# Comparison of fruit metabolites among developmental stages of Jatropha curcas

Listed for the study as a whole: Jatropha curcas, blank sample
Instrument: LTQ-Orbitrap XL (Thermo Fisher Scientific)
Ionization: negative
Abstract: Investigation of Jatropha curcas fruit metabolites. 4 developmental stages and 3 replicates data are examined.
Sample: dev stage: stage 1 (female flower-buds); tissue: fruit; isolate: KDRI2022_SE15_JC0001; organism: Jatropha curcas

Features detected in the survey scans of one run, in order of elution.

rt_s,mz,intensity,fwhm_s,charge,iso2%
785,397.134,1.6e5,7,-,-
787,1319.647,1.9e5,23,-,-
789,576.156,1.1e6,9,1,-
789,493.119,1.1e6,11,1,-
789,309.119,7.4e5,11,-,-
789,329.087,3.9e5,9,-,-
789,539.124,2.3e5,7,-,-
789,368.098,2.0e5,7,-,-
790,536.111,1.0e6,11,1,-
790,147.066,4.6e5,11,-,-
790,530.150,2.4e5,14,-,-
790,627.176,2.0e5,9,-,-
792,680.175,9.3e5,12,1,-
792,271.045,5.1e5,10,-,-
792,377.072,4.7e5,9,1,-
792,350.088,4.2e5,9,-,-
792,429.161,3.7e5,9,-,-
792,551.035,3.5e5,9,1,72
792,794.282,3.3e5,7,-,-
792,367.043,3.2e5,10,-,-
792,811.318,1.8e5,7,-,-
792,421.134,1.8e5,7,-,-
792,175.025,1.4e5,12,-,-
794,442.995,7.2e5,12,1,-
794,663.140,6.4e5,12,1,-
794,628.217,2.4e5,7,-,-
794,204.088,1.9e5,7,-,-
794,157.062,1.8e5,7,-,-
796,144.066,1.7e5,8,-,-
796,954.195,1.4e5,8,-,-
797,577.060,1.4e5,11,-,-
799,868.111,2.9e5,10,1,-
799,170.017,1.5e5,13,-,-
800,371.098,1.6e5,10,-,-
800,293.124,1.4e5,13,-,-
804,536.037,6.2e5,13,1,12
804,660.149,5.0e5,13,2,-
804,512.961,3.8e5,15,1,-
804,293.087,3.4e5,11,-,-
804,528.935,3.2e5,15,1,13
804,795.329,3.0e5,13,2,-
804,125.024,2.9e5,13,-,-
804,246.486,2.3e5,11,2,-
805,232.082,5.1e5,10,1,-
805,235.118,3.5e5,10,-,-
805,145.050,2.3e5,10,-,-
805,1049.284,1.5e5,30,1,-
805,519.229,1.4e5,10,-,-
807,429.160,5.7e5,8,1,-
809,205.071,8.6e5,8,1,-
809,175.061,2.0e5,14,-,-
810,493.118,5.1e5,9,1,-
810,325.113,4.5e5,9,-,-
810,337.077,4.2e5,12,-,-
810,231.050,1.7e5,10,-,-
810,628.216,1.4e5,9,-,-
810,171.030,1.3e5,9,-,-
812,457.155,6.8e5,9,1,-
812,279.108,3.6e5,7,-,-
812,291.071,3.3e5,12,-,-
812,640.180,2.0e5,12,1,-
812,641.113,1.7e5,10,1,-
814,660.176,2.8e5,9,1,-
814,429.538,2.8e5,10,2,-
814,648.213,1.9e5,7,-,-
814,780.254,1.5e5,7,-,-
815,648.133,2.7e5,9,-,-
815,466.065,1.7e5,12,-,-
815,436.085,1.5e5,10,-,-
817,588.066,1.0e6,12,1,65
817,404.074,9.6e5,12,1,25
817,242.066,3.6e5,14,1,-
817,206.045,3.5e5,12,-,-
817,344.098,3.5e5,14,1,-
817,431.093,2.5e5,12,1,-
817,1106.307,1.7e5,10,-,-
817,1198.424,1.6e5,12,1,-
817,611.171,1.5e5,9,-,-
817,466.074,1.5e5,12,-,-
817,982.492,1.4e5,12,1,-
817,147.066,1.4e5,17,-,-
819,458.093,2.2e5,12,-,-
819,667.197,1.7e5,10,1,-
819,368.106,1.7e5,9,-,-
819,548.160,1.5e5,12,1,-
821,414.103,1.0e6,9,1,-
821,860.244,2.5e5,7,1,-
821,662.192,1.7e5,9,-,-
822,537.144,8.5e5,9,1,-
822,700.171,8.5e5,14,1,5
822,690.166,2.2e5,7,-,-
822,1321.646,1.7e5,28,-,-
822,511.155,1.7e5,10,-,-
822,267.073,1.5e5,7,-,-
824,293.087,3.7e5,10,-,-
824,276.018,2.1e5,14,-,-
826,321.061,4.6e5,10,1,-
826,367.066,3.4e5,10,-,-
826,153.019,2.7e5,10,-,-
826,489.000,2.0e5,10,-,-
826,173.045,2.0e5,15,-,-
826,251.994,1.9e5,12,-,-
826,670.170,1.8e5,10,1,-
827,680.175,1.1e6,10,1,9
827,609.123,1.1e6,10,1,6
827,142.051,8.5e5,9,1,-
827,271.045,6.1e5,10,1,-
827,551.035,5.9e5,10,1,47
827,663.140,5.4e5,7,1,-
827,367.043,4.3e5,10,1,32
827,504.995,3.7e5,12,1,13
827,535.129,2.9e5,9,-,-
827,377.072,2.6e5,10,1,-
827,394.062,2.1e5,12,-,-
827,474.124,2.0e5,9,-,-
827,653.134,1.7e5,7,-,-
827,421.061,1.4e5,10,-,-
829,159.066,7.5e5,12,1,-
829,401.108,4.2e5,10,1,-
829,371.097,1.6e5,12,-,-
831,539.124,4.7e5,9,1,-
831,842.227,3.0e5,9,1,-
831,347.098,2.3e5,9,-,-
831,529.095,1.7e5,7,-,-
831,1320.651,1.5e5,48,-,-
833,1449.790,1.6e5,48,-,-
834,389.134,1.9e5,7,-,-
836,207.059,1.1e6,82,1,5
836,495.100,2.7e5,11,2,-
836,660.396,2.1e5,82,1,-
836,346.161,1.9e5,9,-,-
836,528.164,1.4e5,43,-,-
838,453.124,7.6e5,9,-,-
838,1145.684,5.9e5,82,1,28
838,442.924,3.0e5,61,1,22
838,479.139,2.9e5,9,-,-
838,499.129,2.8e5,11,-,-
838,279.108,1.5e5,9,-,-
840,394.107,1.3e6,84,1,5
840,697.210,1.1e6,48,1,6
840,568.070,1.0e6,48,1,68
840,875.324,8.7e5,82,1,11
840,440.927,6.2e5,56,-,-
840,219.965,4.4e5,87,1,63
840,438.930,3.9e5,51,1,-
840,1011.302,3.1e5,7,1,-
840,748.062,2.9e5,9,-,-
840,384.078,2.5e5,48,-,-
840,311.134,2.5e5,7,-,-
840,1179.431,2.4e5,40,-,-
840,1448.787,2.1e5,29,-,-
840,962.496,1.7e5,28,-,-
841,304.112,2.2e5,82,1,-
841,1009.286,1.4e5,9,1,-
843,672.243,7.9e5,7,1,-
843,659.393,5.4e5,87,-,-
843,647.275,4.2e5,7,-,-
843,543.103,3.3e5,9,-,-
843,293.087,3.2e5,9,1,-
843,359.111,3.0e5,7,-,-
843,369.140,2.8e5,7,-,-
843,491.140,2.6e5,9,-,-
843,566.122,2.6e5,7,1,-
843,545.100,2.2e5,7,1,-
843,386.130,2.1e5,7,-,-
843,681.144,1.5e5,10,2,-
845,295.093,1.9e5,9,-,-
845,567.192,1.4e5,8,-,-
847,939.281,1.4e5,8,1,-
847,215.056,1.4e5,8,-,-
847,537.145,1.4e5,7,-,-
848,243.051,1.2e6,10,1,-
848,433.061,2.3e5,10,-,-
848,441.033,2.0e5,12,-,-
848,592.159,1.9e5,12,1,-
850,379.043,7.7e5,10,1,29
850,131.035,5.0e5,10,-,-
850,191.056,3.8e5,12,-,-
850,1031.214,3.2e5,7,-,-
850,406.062,2.8e5,12,-,-
850,797.198,2.7e5,8,1,-
850,441.043,2.0e5,10,-,-
850,1173.392,1.9e5,12,1,-
850,827.150,1.4e5,8,-,-
852,662.156,6.4e5,8,1,-
852,483.077,5.8e5,12,1,-
852,543.061,3.3e5,10,1,-
852,788.187,2.3e5,7,-,-
852,865.223,1.5e5,7,-,-
853,444.114,7.1e5,8,1,-
853,567.155,5.1e5,7,1,-
853,413.072,2.7e5,10,-,-
853,825.171,2.4e5,8,1,13
853,530.150,1.9e5,10,1,-
855,1059.239,5.8e5,10,1,20
855,691.171,3.5e5,7,-,-
855,133.014,1.9e5,29,-,-
855,244.082,1.8e5,13,-,-
855,401.108,1.5e5,10,-,-
855,169.009,1.5e5,10,-,-
855,232.009,1.5e5,15,-,-
857,204.991,6.2e5,10,1,27
857,166.999,2.3e5,8,-,-
857,414.103,2.3e5,8,1,-
857,391.946,1.4e5,8,-,-
857,266.991,1.4e5,10,-,-
858,388.983,9.0e5,15,1,69
858,461.092,3.1e5,10,-,-
858,999.340,3.0e5,10,1,-
858,337.020,2.0e5,8,-,-
858,124.017,1.7e5,8,-,-
858,921.249,1.7e5,8,1,-
858,169.018,1.7e5,12,-,-
858,362.993,1.7e5,8,-,-
858,169.008,1.5e5,5,-,-
860,291.072,2.6e5,12,-,-
860,535.155,1.9e5,7,-,-
862,1011.254,8.8e5,10,1,17
862,581.171,6.8e5,8,1,-
862,420.144,1.7e5,8,-,-
862,421.920,1.4e5,10,-,-
863,111.009,2.2e5,17,-,-
863,1211.248,1.4e5,7,1,-
865,127.004,1.2e6,13,1,-
865,681.093,7.4e5,10,1,6
865,611.018,2.3e5,8,-,-
865,1029.314,1.8e5,12,1,-
865,830.206,1.8e5,8,1,-
865,343.103,1.7e5,8,-,-
866,175.061,3.5e5,8,-,-
866,154.998,2.3e5,13,-,-
866,893.128,2.0e5,8,-,-
866,241.002,1.7e5,8,-,-
868,115.040,1.7e5,14,-,-
868,343.910,1.4e5,17,-,-
870,351.129,1.5e5,9,-,-
870,213.088,1.4e5,11,-,-
872,608.115,2.1e5,10,2,-
873,755.181,1.2e6,9,1,8
873,394.107,1.1e6,63,1,-
873,330.166,1.4e5,11,-,-
873,112.985,1.4e5,34,-,-
875,875.324,7.2e5,63,-,-
875,659.393,5.1e5,65,-,-
875,117.056,4.5e5,11,-,-
875,197.045,3.1e5,9,-,-
875,384.078,2.2e5,39,-,-
875,388.172,1.9e5,9,-,-
875,836.216,1.5e5,7,-,-
875,578.180,1.5e5,11,1,-
877,323.134,8.6e5,11,1,-
877,523.085,1.6e5,7,-,-
879,261.097,7.6e5,9,1,-
879,380.155,7.6e5,9,-,-
879,305.087,7.4e5,7,1,-
879,164.071,5.2e5,9,-,-
879,654.196,2.8e5,11,1,-
879,420.143,2.7e5,12,1,-
879,255.054,2.1e5,9,-,-
879,309.118,1.7e5,9,-,-
879,428.145,1.5e5,7,-,-
881,345.082,9.1e5,11,1,-
881,307.103,7.0e5,11,1,-
881,401.108,3.4e5,9,1,-
881,499.144,3.2e5,7,-,-
881,569.074,2.1e5,67,-,-
881,299.077,1.7e5,9,-,-
882,1145.684,5.0e5,63,1,25
882,391.087,4.5e5,7,1,-
882,503.103,3.0e5,9,1,-
882,350.097,2.0e5,63,1,-
882,187.061,1.8e5,11,-,-
882,660.396,1.7e5,65,-,-
884,207.059,1.0e6,63,-,-
884,361.113,3.0e5,9,-,-
884,789.207,1.7e5,7,-,-
884,1449.790,1.5e5,67,-,-
886,175.061,1.2e6,9,1,-
886,291.108,9.9e5,11,1,-
886,913.180,2.2e5,11,1,-
886,524.169,2.0e5,9,1,-
886,304.112,1.6e5,67,1,-
886,640.216,1.6e5,11,-,-
888,497.128,2.7e5,9,1,-
888,374.156,1.8e5,9,-,-
888,465.123,1.4e5,9,-,-
889,530.150,3.2e5,9,1,-
889,1043.243,2.5e5,9,1,-
891,576.155,9.9e5,9,1,-
891,230.066,2.9e5,11,-,-
891,519.154,2.4e5,9,-,-
891,186.077,2.3e5,9,-,-
891,279.108,2.2e5,11,-,-
891,603.133,1.7e5,9,-,-
891,879.258,1.5e5,9,-,-
893,420.143,3.8e5,9,-,-
893,145.050,1.6e5,21,-,-
895,371.097,1.7e5,9,-,-
897,697.210,9.7e5,65,1,10
897,568.070,8.7e5,65,-,-
897,438.930,4.4e5,60,-,-
897,375.056,3.3e5,23,1,-
897,285.108,2.7e5,11,-,-
897,759.197,1.9e5,7,-,-
897,344.098,1.4e5,7,-,-
897,610.134,1.4e5,9,-,-
898,217.119,6.1e5,9,1,-
898,440.927,5.8e5,60,-,-
898,1178.428,5.0e5,60,1,-
898,404.074,4.8e5,19,1,31
898,442.924,2.6e5,58,-,-
898,425.038,2.3e5,9,-,-
898,571.071,1.7e5,60,-,-
898,1448.787,1.7e5,62,-,-
898,901.238,1.6e5,7,1,-
900,321.072,5.2e5,11,1,-
900,813.077,4.9e5,14,1,8
900,308.077,3.0e5,19,1,-
900,590.063,2.1e5,9,1,-
900,962.496,2.0e5,39,-,-
900,737.203,1.9e5,7,1,-
902,756.191,3.1e5,9,1,-
904,651.119,4.5e5,9,1,-
904,697.124,3.6e5,9,1,-
904,225.088,2.4e5,9,-,-
904,345.118,2.2e5,7,-,-
905,587.208,1.2e6,11,1,-
905,609.123,9.3e5,11,1,-
905,438.072,6.9e5,11,1,63
905,254.080,5.2e5,9,-,-
905,146.082,4.4e5,7,-,-
905,309.118,4.3e5,9,1,-
905,264.108,3.7e5,7,-,-
905,281.098,3.0e5,11,-,-
905,244.130,2.4e5,9,-,-
905,1036.182,2.0e5,11,1,-
905,129.019,1.9e5,11,-,-
905,380.192,1.7e5,5,-,-
905,828.233,1.5e5,7,-,-
907,913.181,9.6e5,11,1,17
907,161.082,5.9e5,11,1,-
907,301.056,1.8e5,9,-,-
907,789.208,1.6e5,11,1,-
909,717.207,6.6e5,11,1,9
909,588.067,2.8e5,19,-,-
911,345.082,6.7e5,7,-,-
911,279.108,6.1e5,9,1,-
911,248.056,3.4e5,19,1,-
911,401.108,2.5e5,9,1,-
912,680.175,3.5e5,9,1,-
912,258.145,3.1e5,9,-,-
912,700.172,1.5e5,7,-,-
914,169.014,5.5e5,9,-,-
914,307.103,4.3e5,9,-,-
914,377.072,4.2e5,7,-,-
914,1043.243,3.7e5,12,1,15
914,367.043,2.8e5,7,-,-
914,819.078,2.7e5,51,-,-
914,154.998,1.5e5,12,-,-
914,551.035,1.5e5,9,-,-
914,394.062,1.4e5,9,-,-
916,593.128,8.6e5,11,1,6
916,521.150,6.3e5,7,-,-
916,243.050,5.9e5,9,-,-
916,843.181,2.8e5,9,1,-
916,519.053,1.9e5,9,-,-
916,315.071,1.6e5,12,-,-
918,617.113,2.9e5,11,1,-
918,809.176,2.9e5,12,1,-
918,645.129,2.4e5,9,-,-
920,727.192,4.0e5,11,1,-
920,351.129,3.3e5,9,-,-
920,274.092,1.8e5,11,-,-
920,483.113,1.7e5,9,-,-
920,425.165,1.5e5,11,-,-
921,293.123,3.7e5,9,-,-
921,373.113,3.1e5,9,-,-
921,439.054,2.7e5,9,1,-
923,576.156,7.4e5,9,1,-
923,530.150,2.0e5,9,-,-
923,755.181,1.6e5,7,-,-
925,261.007,7.1e5,9,1,-
925,377.108,3.9e5,7,1,-
925,710.196,2.3e5,9,1,-
927,480.144,3.9e5,12,1,-
927,662.192,3.0e5,9,-,-
927,630.112,2.3e5,8,1,-
927,795.174,2.1e5,9,-,-
928,175.025,3.9e5,7,-,-
928,1128.303,2.9e5,8,1,-
928,263.077,2.4e5,8,-,-
928,113.024,2.0e5,87,-,-
928,613.176,2.0e5,7,-,-
928,600.240,1.6e5,7,-,-
928,961.361,1.5e5,10,1,-
928,745.219,1.5e5,7,-,-
930,1186.178,3.0e5,15,1,21
932,957.172,2.9e5,8,1,64
932,414.112,2.8e5,13,-,-
932,160.040,2.0e5,10,-,-
